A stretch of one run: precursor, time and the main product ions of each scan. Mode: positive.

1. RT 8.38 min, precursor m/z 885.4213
mz <- c(608.254, 609.256, 649.280)
intensity <- c(1000, 225, 115)

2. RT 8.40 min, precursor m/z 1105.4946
mz <- c(334.110, 468.132, 470.149, 481.140, 483.156, 508.213, 520.215, 521.214, 535.228, 553.250, 568.260, 578.244, 596.254, 597.258, 700.280, 718.290, 719.293, 759.316)
intensity <- c(151, 100, 117, 204, 100, 146, 175, 100, 134, 84, 143, 277, 834, 156, 122, 1000, 248, 192)

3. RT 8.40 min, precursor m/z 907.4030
mz <- c(280.131, 282.146, 283.150, 298.141, 299.149, 300.153, 323.173, 372.087, 583.184, 608.254, 609.258, 613.233, 614.235, 631.244, 907.403)
intensity <- c(86, 467, 45, 195, 215, 21, 27, 38, 21, 74, 19, 211, 46, 27, 1000)

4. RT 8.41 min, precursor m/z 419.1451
mz <- c(354.100, 355.103, 372.111, 373.114, 374.110, 377.116, 378.119, 379.115, 395.128, 396.130, 397.126, 419.146)
intensity <- c(105, 36, 743, 247, 118, 429, 164, 70, 1000, 402, 175, 287)

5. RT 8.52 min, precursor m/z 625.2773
mz <- c(251.091, 255.063, 255.099, 273.073, 274.077, 314.100, 375.193, 607.262, 625.275)
intensity <- c(35, 32, 101, 1000, 66, 35, 181, 77, 56)

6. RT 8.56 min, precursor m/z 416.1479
mz <- c(352.105, 370.116, 371.119, 375.121, 376.124, 393.132, 394.135, 416.148)
intensity <- c(82, 556, 59, 346, 46, 1000, 138, 287)

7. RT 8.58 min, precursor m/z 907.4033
mz <- c(280.131, 282.147, 283.150, 298.141, 299.149, 300.153, 323.173, 372.087, 583.186, 608.254, 609.257, 613.233, 614.236, 631.244, 907.403)
intensity <- c(85, 444, 45, 200, 214, 22, 26, 33, 20, 70, 15, 195, 41, 25, 1000)

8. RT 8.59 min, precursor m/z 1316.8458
mz <- c(477.304, 504.315, 562.357, 675.440, 788.524, 833.546, 859.560, 916.582, 944.603, 1046.683, 1087.672, 1112.704, 1113.706, 1196.763, 1214.775, 1215.776, 1298.835, 1316.844)
intensity <- c(16, 12, 22, 25, 37, 16, 14, 30, 16, 12, 22, 34, 14, 11, 126, 49, 17, 1000)

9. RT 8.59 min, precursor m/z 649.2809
mz <- c(184.070, 251.091, 608.255, 609.257, 649.281)
intensity <- c(44, 64, 1000, 193, 159)

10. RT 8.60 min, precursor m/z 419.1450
mz <- c(354.100, 372.112, 373.114, 374.110, 377.117, 378.119, 379.115, 395.128, 396.130, 397.126, 419.147)
intensity <- c(87, 625, 205, 102, 366, 141, 62, 1000, 382, 171, 163)

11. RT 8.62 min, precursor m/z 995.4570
mz <- c(608.254, 609.256, 649.280, 650.283)
intensity <- c(1000, 193, 249, 54)

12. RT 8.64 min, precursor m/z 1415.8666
mz <- c(462.269, 463.289, 490.304, 548.342, 658.389, 760.455, 774.471, 862.524, 887.555, 932.578, 1015.614, 1186.703, 1211.737, 1212.737, 1313.807, 1314.810, 1397.868, 1415.870)
intensity <- c(13, 18, 14, 17, 27, 36, 31, 30, 28, 10, 19, 16, 26, 10, 107, 35, 14, 1000)

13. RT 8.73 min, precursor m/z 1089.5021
mz <- c(334.110, 429.110, 468.133, 470.148, 481.141, 482.145, 498.230, 499.153, 520.216, 522.166, 578.243, 592.186, 596.254, 702.295, 703.298, 718.290, 743.322, 759.316)
intensity <- c(96, 95, 98, 73, 453, 92, 102, 142, 74, 100, 163, 120, 351, 1000, 226, 364, 214, 94)

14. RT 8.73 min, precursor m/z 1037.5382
mz <- c(184.073, 416.140, 444.134, 513.165, 518.207, 529.199, 542.207, 545.195, 608.254, 609.256, 649.280, 650.282, 671.314, 689.323, 742.363, 743.366, 760.373, 761.376)
intensity <- c(181, 81, 74, 77, 141, 120, 52, 64, 708, 200, 175, 74, 152, 134, 755, 197, 1000, 275)

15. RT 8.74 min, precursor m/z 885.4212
mz <- c(608.254, 609.256, 649.280)
intensity <- c(1000, 218, 110)

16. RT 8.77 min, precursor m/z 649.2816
mz <- c(355.210, 356.213, 608.254, 609.257, 649.281)
intensity <- c(30, 37, 1000, 216, 216)

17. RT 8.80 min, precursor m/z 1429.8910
mz <- c(462.269, 477.304, 504.315, 562.356, 658.389, 760.456, 788.487, 862.524, 901.572, 946.591, 1029.632, 1057.655, 1200.724, 1225.753, 1327.823, 1328.828, 1411.874, 1429.887)
intensity <- c(13, 20, 17, 16, 25, 35, 30, 28, 27, 10, 20, 11, 15, 26, 112, 35, 14, 1000)

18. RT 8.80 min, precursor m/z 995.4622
mz <- c(608.254, 609.256, 649.280, 650.283)
intensity <- c(1000, 198, 259, 58)

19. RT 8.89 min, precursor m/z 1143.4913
mz <- c(131.049, 275.118, 302.129, 330.123, 360.128, 372.127, 374.144, 390.139, 413.155, 514.181, 574.204, 616.278, 617.269, 618.272, 848.310, 866.322, 867.325)
intensity <- c(48, 88, 45, 32, 31, 60, 37, 187, 70, 54, 172, 110, 1000, 184, 33, 173, 45)

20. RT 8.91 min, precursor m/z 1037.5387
mz <- c(184.074, 416.139, 444.134, 513.165, 518.207, 529.199, 542.207, 545.195, 608.254, 609.257, 649.280, 650.282, 671.314, 689.323, 742.363, 743.367, 760.373, 761.376)
intensity <- c(181, 83, 74, 81, 139, 113, 49, 66, 663, 186, 162, 68, 139, 134, 737, 166, 1000, 216)

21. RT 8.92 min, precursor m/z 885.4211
mz <- c(608.254, 609.256, 649.280)
intensity <- c(1000, 245, 114)

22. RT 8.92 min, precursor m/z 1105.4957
mz <- c(317.070, 334.110, 468.132, 470.149, 481.139, 483.156, 508.213, 520.215, 521.214, 535.229, 568.259, 578.244, 596.254, 597.258, 700.280, 718.290, 719.293, 759.316)
intensity <- c(91, 170, 105, 136, 223, 104, 142, 177, 105, 134, 139, 285, 811, 133, 152, 1000, 214, 125)

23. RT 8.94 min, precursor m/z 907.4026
mz <- c(280.131, 282.147, 283.150, 298.141, 299.149, 300.153, 323.173, 340.176, 372.087, 583.184, 608.254, 609.255, 613.233, 614.236, 631.243, 907.403)
intensity <- c(83, 453, 47, 209, 222, 21, 36, 15, 37, 20, 69, 17, 197, 46, 24, 1000)

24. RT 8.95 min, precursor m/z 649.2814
mz <- c(354.206, 355.210, 608.255, 609.257, 649.281)
intensity <- c(66, 90, 1000, 200, 237)

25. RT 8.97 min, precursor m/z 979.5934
mz <- c(81.070, 95.086, 306.279, 307.282, 365.105, 421.131, 537.304, 538.307, 575.503, 608.254, 609.256, 649.280, 650.283, 699.355, 700.359, 817.542, 979.595)
intensity <- c(24, 24, 177, 38, 47, 22, 316, 49, 50, 714, 194, 185, 59, 413, 84, 50, 1000)

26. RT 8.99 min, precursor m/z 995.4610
mz <- c(608.254, 609.256, 649.280, 650.283)
intensity <- c(1000, 200, 259, 55)

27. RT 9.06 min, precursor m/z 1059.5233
mz <- c(184.073, 236.089, 282.146, 299.149, 380.220, 450.261, 451.265, 522.183, 523.187, 608.254, 609.256, 648.246, 649.263, 765.352, 782.356, 783.361, 800.366, 1059.524)
intensity <- c(31, 115, 95, 97, 75, 303, 53, 36, 119, 399, 80, 488, 132, 86, 82, 49, 92, 1000)

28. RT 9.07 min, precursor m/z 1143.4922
mz <- c(131.049, 275.118, 302.129, 360.128, 372.128, 374.144, 390.139, 413.155, 514.181, 574.204, 616.278, 617.269, 618.273, 848.310, 866.323, 867.325)
intensity <- c(52, 97, 51, 32, 63, 36, 195, 69, 57, 169, 113, 1000, 182, 32, 164, 41)

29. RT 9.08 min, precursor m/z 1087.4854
mz <- c(334.111, 466.156, 481.140, 534.145, 578.244, 585.168, 586.170, 590.171, 596.255, 603.179, 649.234, 682.268, 700.280, 701.283, 718.290, 719.293, 741.307, 759.317)
intensity <- c(61, 61, 69, 135, 89, 387, 63, 250, 367, 123, 58, 58, 1000, 208, 383, 85, 127, 107)

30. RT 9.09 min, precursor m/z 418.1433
mz <- c(134.097, 311.294, 354.101, 370.116, 371.119, 372.112, 373.114, 376.124, 377.117, 378.119, 393.132, 394.135, 395.128, 396.130, 418.144)
intensity <- c(31, 65, 82, 53, 178, 651, 78, 115, 351, 58, 39, 312, 1000, 156, 543)

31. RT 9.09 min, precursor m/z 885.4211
mz <- c(608.254, 609.256, 649.280)
intensity <- c(1000, 227, 105)

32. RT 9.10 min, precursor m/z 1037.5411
mz <- c(184.074, 232.094, 416.139, 444.134, 513.164, 518.207, 529.199, 545.195, 608.254, 609.257, 649.280, 650.282, 671.314, 689.324, 742.363, 743.367, 760.373, 761.376)
intensity <- c(133, 82, 94, 86, 86, 179, 129, 73, 809, 274, 180, 94, 145, 131, 740, 165, 1000, 224)

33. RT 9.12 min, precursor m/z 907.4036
mz <- c(280.131, 282.147, 283.150, 298.141, 299.149, 300.153, 323.173, 372.087, 583.184, 608.254, 609.259, 613.233, 614.236, 631.242, 907.403)
intensity <- c(71, 401, 41, 177, 190, 23, 20, 32, 17, 64, 14, 173, 38, 24, 1000)

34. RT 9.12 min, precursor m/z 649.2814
mz <- c(608.254, 609.257, 649.281)
intensity <- c(1000, 217, 172)

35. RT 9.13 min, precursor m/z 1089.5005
mz <- c(334.110, 429.110, 468.133, 470.148, 481.141, 482.146, 498.230, 499.153, 520.216, 522.166, 578.243, 592.186, 596.254, 700.282, 702.295, 703.298, 718.290, 743.322)
intensity <- c(118, 117, 100, 86, 483, 89, 102, 151, 79, 94, 164, 128, 345, 77, 1000, 171, 376, 172)

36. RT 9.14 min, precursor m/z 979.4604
mz <- c(306.279, 537.304, 575.503, 608.254, 609.257, 649.280, 650.283, 699.355, 701.282)
intensity <- c(134, 121, 35, 1000, 237, 262, 68, 171, 41)

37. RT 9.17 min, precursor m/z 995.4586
mz <- c(608.254, 609.256, 649.280, 650.283)
intensity <- c(1000, 185, 227, 46)

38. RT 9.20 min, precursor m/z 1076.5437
mz <- c(184.073, 567.300, 568.304, 689.336, 690.340)
intensity <- c(51, 1000, 180, 327, 78)

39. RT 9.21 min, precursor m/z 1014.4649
mz <- c(608.254, 609.257, 626.264, 649.280, 650.283)
intensity <- c(1000, 202, 43, 260, 58)

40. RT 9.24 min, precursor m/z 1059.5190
mz <- c(184.074, 236.089, 282.146, 299.149, 380.220, 450.261, 451.265, 523.187, 567.299, 608.254, 609.257, 648.246, 649.265, 765.351, 782.355, 783.361, 800.366, 1059.524)
intensity <- c(45, 133, 105, 104, 72, 343, 54, 146, 57, 507, 82, 596, 149, 109, 92, 59, 98, 1000)

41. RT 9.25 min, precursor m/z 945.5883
mz <- c(278.175, 608.254, 609.256, 649.280, 650.283)
intensity <- c(79, 1000, 165, 266, 52)

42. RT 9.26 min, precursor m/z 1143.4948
mz <- c(131.049, 275.118, 302.129, 372.128, 374.144, 390.139, 413.155, 514.182, 574.203, 616.278, 617.269, 618.272, 848.310, 866.322, 867.326)
intensity <- c(45, 82, 47, 55, 34, 177, 70, 49, 165, 109, 1000, 187, 33, 168, 44)

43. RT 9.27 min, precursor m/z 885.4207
mz <- c(608.254, 609.256, 649.280)
intensity <- c(1000, 247, 115)

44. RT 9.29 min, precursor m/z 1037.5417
mz <- c(184.073, 416.139, 444.134, 513.165, 518.207, 529.199, 542.207, 545.195, 608.254, 609.256, 649.280, 650.282, 671.314, 689.323, 742.363, 743.366, 760.373, 761.376)
intensity <- c(79, 83, 77, 82, 150, 103, 49, 72, 654, 192, 164, 75, 141, 133, 743, 165, 1000, 245)

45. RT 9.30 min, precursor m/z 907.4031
mz <- c(280.131, 282.146, 283.150, 298.141, 299.149, 300.152, 323.173, 372.087, 583.185, 608.254, 609.256, 613.232, 614.235, 631.243, 907.403)
intensity <- c(69, 406, 42, 181, 196, 19, 23, 37, 17, 66, 16, 181, 44, 24, 1000)

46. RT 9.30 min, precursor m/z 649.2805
mz <- c(608.254, 609.256, 649.280)
intensity <- c(1000, 202, 177)

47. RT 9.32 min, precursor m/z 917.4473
mz <- c(251.091, 278.175, 579.301, 608.254, 609.256, 640.280, 649.280, 650.283)
intensity <- c(56, 56, 31, 1000, 231, 99, 300, 76)

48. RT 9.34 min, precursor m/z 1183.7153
mz <- c(608.254, 609.255, 610.257, 649.280, 650.283)
intensity <- c(1000, 452, 53, 289, 138)

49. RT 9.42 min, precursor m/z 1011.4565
mz <- c(606.257, 608.254, 609.256, 649.280, 650.283)
intensity <- c(47, 1000, 231, 271, 68)

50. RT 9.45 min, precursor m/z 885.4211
mz <- c(608.254, 609.257, 649.280)
intensity <- c(1000, 226, 113)

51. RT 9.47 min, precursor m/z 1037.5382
mz <- c(184.074, 416.139, 444.134, 513.166, 518.208, 529.199, 542.208, 545.194, 608.254, 609.256, 649.280, 650.281, 671.314, 689.323, 742.363, 743.366, 760.373, 761.376)
intensity <- c(43, 80, 70, 83, 151, 107, 49, 70, 624, 160, 158, 76, 147, 132, 723, 145, 1000, 209)

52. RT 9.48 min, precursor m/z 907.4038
mz <- c(280.131, 282.147, 283.150, 298.141, 299.149, 300.153, 323.173, 372.087, 583.186, 608.254, 609.258, 613.233, 614.235, 631.244, 907.403)
intensity <- c(79, 427, 39, 186, 205, 20, 22, 36, 23, 71, 15, 197, 40, 24, 1000)

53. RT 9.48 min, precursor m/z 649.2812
mz <- c(608.254, 609.257, 649.280)
intensity <- c(1000, 198, 176)

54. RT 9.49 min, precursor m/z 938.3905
mz <- c(661.220, 662.223, 679.230, 680.233, 702.246, 938.386)
intensity <- c(589, 128, 1000, 221, 103, 195)

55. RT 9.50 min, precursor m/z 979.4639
mz <- c(608.254, 609.256, 649.280, 650.283)
intensity <- c(1000, 215, 274, 62)

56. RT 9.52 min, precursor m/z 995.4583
mz <- c(608.254, 609.256, 649.280, 650.282)
intensity <- c(1000, 168, 179, 33)

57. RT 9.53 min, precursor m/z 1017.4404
mz <- c(282.146, 284.162, 298.141, 383.103, 391.105, 401.113, 436.142, 521.132, 608.254, 609.256, 610.259, 613.233, 618.235, 619.238, 631.243, 636.246, 649.280, 1017.440)
intensity <- c(148, 79, 61, 626, 133, 85, 67, 71, 457, 147, 72, 141, 1000, 188, 272, 85, 94, 240)

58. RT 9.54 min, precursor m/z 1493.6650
mz <- c(608.254, 609.256, 649.280, 650.282, 940.347, 941.349, 942.351, 1493.671)
intensity <- c(1000, 344, 235, 86, 588, 336, 33, 408)

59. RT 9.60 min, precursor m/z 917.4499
mz <- c(251.092, 608.254, 609.257, 640.279, 649.280, 650.283)
intensity <- c(30, 1000, 240, 88, 302, 75)

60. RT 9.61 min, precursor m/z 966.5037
mz <- c(579.301, 580.304, 608.254, 609.256, 620.327, 649.280, 650.284)
intensity <- c(1000, 169, 156, 120, 31, 44, 35)

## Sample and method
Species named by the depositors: Alternaria
Instrument: Q Exactive
Method: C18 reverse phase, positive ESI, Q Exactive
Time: 3 weeks
Extract: ethyl acetate
Material: fungal culture extract
Title: Chemical and Genetic Fungal Diversity
MassIVE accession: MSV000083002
